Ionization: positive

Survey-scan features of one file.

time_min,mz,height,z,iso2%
3.57,279.132,1.5e2,-,-
3.58,186.957,7.1e1,-,-
3.59,128.952,7.7e1,-,-
3.62,158.003,1.1e2,-,-
3.62,277.165,8.1e1,-,-
3.67,128.950,6.6e1,-,-
3.68,130.008,5.8e1,-,-
3.74,433.111,1.2e2,-,-
3.75,440.145,8.4e1,-,-
3.75,422.135,6.7e1,-,-
3.75,364.121,1.0e2,-,-
3.76,182.063,6.1e1,-,-
3.76,397.029,3.0e1,-,-
3.78,111.019,4.8e1,-,-
3.79,113.964,1.4e2,1,-
3.80,130.009,5.4e1,-,-
3.83,673.126,1.6e2,-,-
3.83,409.108,1.4e2,-,-
3.83,487.053,1.4e2,-,-
3.83,608.141,1.3e2,2,-
3.83,636.157,1.2e2,1,-
3.83,800.204,1.1e2,-,-
3.83,828.173,9.1e1,-,-
3.83,418.167,8.0e1,-,-
3.83,174.969,7.7e1,-,-
3.83,442.043,7.1e1,-,-
3.83,602.094,7.1e1,-,-
3.83,773.241,7.0e1,-,-
3.83,412.094,4.7e1,-,-
3.83,993.257,4.4e1,-,-
3.83,801.704,3.5e1,-,-
3.83,599.666,3.3e1,-,-
3.84,425.082,1.6e2,1,-
3.84,175.039,1.0e2,-,-
3.84,1059.251,7.2e1,1,-
3.84,369.115,6.7e1,1,-
3.84,373.112,5.7e1,-,-
3.84,609.139,5.5e1,-,-
3.84,186.954,4.3e1,-,-
3.84,488.046,3.6e1,-,-
3.84,812.190,3.0e1,-,-
3.86,595.159,5.1e1,-,-
3.87,920.133,3.2e1,-,-
3.88,532.997,1.6e2,-,-
3.88,423.077,7.5e1,-,-
3.88,383.123,5.9e1,-,-
3.88,239.064,4.8e1,-,-
3.88,385.114,3.7e1,-,-
3.89,757.218,1.4e2,1,19
3.89,452.030,9.9e1,-,-
3.89,238.072,8.8e1,-,-
3.89,534.997,6.6e1,-,-
3.90,403.114,4.6e1,-,-
3.90,381.108,3.4e1,-,-
3.91,442.128,4.9e1,-,-
3.92,209.152,1.1e2,-,-
3.92,128.955,5.1e1,-,-
3.95,154.991,4.1e1,-,-
3.97,741.225,1.1e2,1,-
3.97,441.044,1.3e2,-,-
3.97,411.087,1.2e2,-,-
3.97,409.109,1.2e2,-,-
3.97,611.160,9.0e1,-,-
3.97,175.039,5.7e1,-,-
3.97,635.153,4.8e1,-,-
3.97,320.022,4.4e1,-,-
3.98,208.070,1.2e2,-,-
3.98,418.165,1.1e2,-,-
3.98,224.067,9.3e1,-,-
3.98,386.114,6.9e1,-,-
3.98,433.114,5.3e1,-,-
3.98,338.004,4.6e1,-,-
3.98,796.231,3.8e1,-,-
3.99,810.139,4.4e1,-,-
4.01,209.154,9.6e1,-,-
4.01,538.190,7.5e1,-,-
4.01,442.126,7.1e1,-,-
4.01,387.200,5.3e1,-,-
4.01,189.126,2.9e1,-,-
4.02,191.144,6.0e1,-,-
4.03,110.018,3.4e1,-,-
4.03,191.035,5.2e1,-,-
4.07,154.990,3.4e1,-,-
4.08,492.147,3.7e1,1,-
4.09,186.957,6.4e1,-,-
4.11,111.981,3.3e1,-,-
4.12,130.008,5.4e1,-,-
4.13,102.013,4.7e1,-,-
4.14,595.162,1.1e2,-,-
4.17,128.954,6.8e1,-,-
4.17,1343.358,4.5e1,-,-
4.17,218.102,4.4e1,-,-
4.17,207.062,4.1e1,-,-
4.18,172.097,1.4e2,1,-
4.19,193.052,7.2e1,-,-
4.21,476.309,4.8e1,-,-
4.22,162.094,8.1e1,-,-
4.22,102.015,4.6e1,-,-
4.23,154.991,3.5e1,-,-
4.25,433.109,1.6e2,-,-
4.25,111.981,3.7e1,-,-
4.27,377.042,7.5e1,-,-
4.27,417.070,5.0e1,-,-
4.27,698.165,3.4e1,-,-
4.28,162.053,8.5e1,-,-
4.28,127.039,5.8e1,-,-
4.28,376.045,4.5e1,-,-
4.31,450.113,3.0e1,-,-
4.34,235.555,1.4e2,-,-
4.34,237.193,9.0e1,-,-
4.34,235.622,7.0e1,-,-
4.36,575.174,9.0e1,-,-
4.36,741.221,6.4e1,-,-
4.37,772.263,3.5e1,1,-
4.38,520.330,4.5e1,-,-
4.41,421.117,9.1e1,-,-
4.41,130.967,8.2e1,-,-
4.41,102.014,4.7e1,-,-
4.44,154.991,3.9e1,-,-
4.46,206.051,8.5e1,-,-
4.46,558.191,7.8e1,-,-
4.46,239.065,6.6e1,-,-
4.46,534.994,6.1e1,-,-
4.46,422.021,5.5e1,-,-
4.46,177.049,5.0e1,-,-
4.46,453.037,4.9e1,-,-
4.46,319.142,3.0e1,-,-
4.47,205.044,1.1e2,-,-
4.47,421.014,1.1e2,-,-
4.47,452.030,8.6e1,-,-
4.47,382.097,4.3e1,-,-
4.47,207.060,3.5e1,-,-
4.47,532.999,3.3e1,-,-
4.47,421.110,3.0e1,-,-
4.48,437.074,3.4e1,-,-
4.52,130.010,4.8e1,-,-
4.54,159.964,2.9e1,-,-
4.55,165.127,2.9e1,-,-
4.56,207.136,1.0e2,-,-
4.56,186.959,6.3e1,-,-
4.56,225.149,6.2e1,-,-
4.56,440.109,4.9e1,-,-
4.56,154.992,3.0e1,-,-
4.57,207.140,8.6e1,-,-
4.60,632.078,5.8e1,1,-
4.60,674.118,4.5e1,-,-
4.63,961.383,5.4e1,-,-
4.63,961.396,5.7e1,-,-
4.63,977.372,4.1e1,-,-
4.65,503.185,7.0e1,-,-
4.68,154.990,3.6e1,-,-
4.69,219.100,8.8e1,-,-
4.70,186.957,6.8e1,-,-
4.70,219.103,6.4e1,-,-
4.71,130.007,6.4e1,-,-
4.71,111.985,3.3e1,-,-
4.72,115.964,3.1e1,-,-
4.76,237.110,6.2e1,-,-
4.79,355.115,5.8e1,-,-
4.79,441.132,5.0e1,-,-
4.79,325.107,4.9e1,-,-
4.83,102.013,4.4e1,-,-
4.83,111.981,3.4e1,-,-
4.84,154.991,3.4e1,-,-
4.88,335.062,2.9e1,-,-
4.89,512.206,1.1e2,-,-
4.89,351.013,6.1e1,-,-
4.89,757.169,4.6e1,1,-
4.89,803.133,4.3e1,-,-
4.90,207.480,1.3e2,2,-
4.90,679.150,1.1e2,-,-
4.90,363.066,1.1e2,-,-
4.90,633.109,1.0e2,-,-
4.90,1385.293,9.2e1,-,-
4.90,681.162,8.0e1,1,-
4.90,987.209,7.7e1,-,-
4.90,700.145,6.5e1,-,-
4.90,739.091,6.5e1,-,-
4.90,1073.165,5.9e1,-,-
4.90,327.071,5.9e1,-,-
4.90,373.074,5.5e1,-,-
4.90,733.084,5.2e1,-,-
4.90,665.139,5.0e1,-,-
4.90,589.114,4.4e1,-,-
4.90,391.063,4.4e1,-,-
4.90,503.118,4.4e1,-,-
4.90,1038.269,4.3e1,-,-
4.90,331.121,4.3e1,-,-
4.90,602.066,3.4e1,-,-
4.90,438.034,3.4e1,-,-
4.90,1143.206,3.3e1,-,-
4.90,1400.243,3.1e1,-,-
4.90,392.042,1.6e2,1,-
4.90,517.134,1.0e2,-,-
4.90,719.112,9.8e1,-,-
4.90,394.008,9.0e1,-,-
4.90,1059.153,7.9e1,1,36
4.90,513.090,7.8e1,-,-
4.90,412.008,7.3e1,-,-
4.90,619.072,6.4e1,-,-
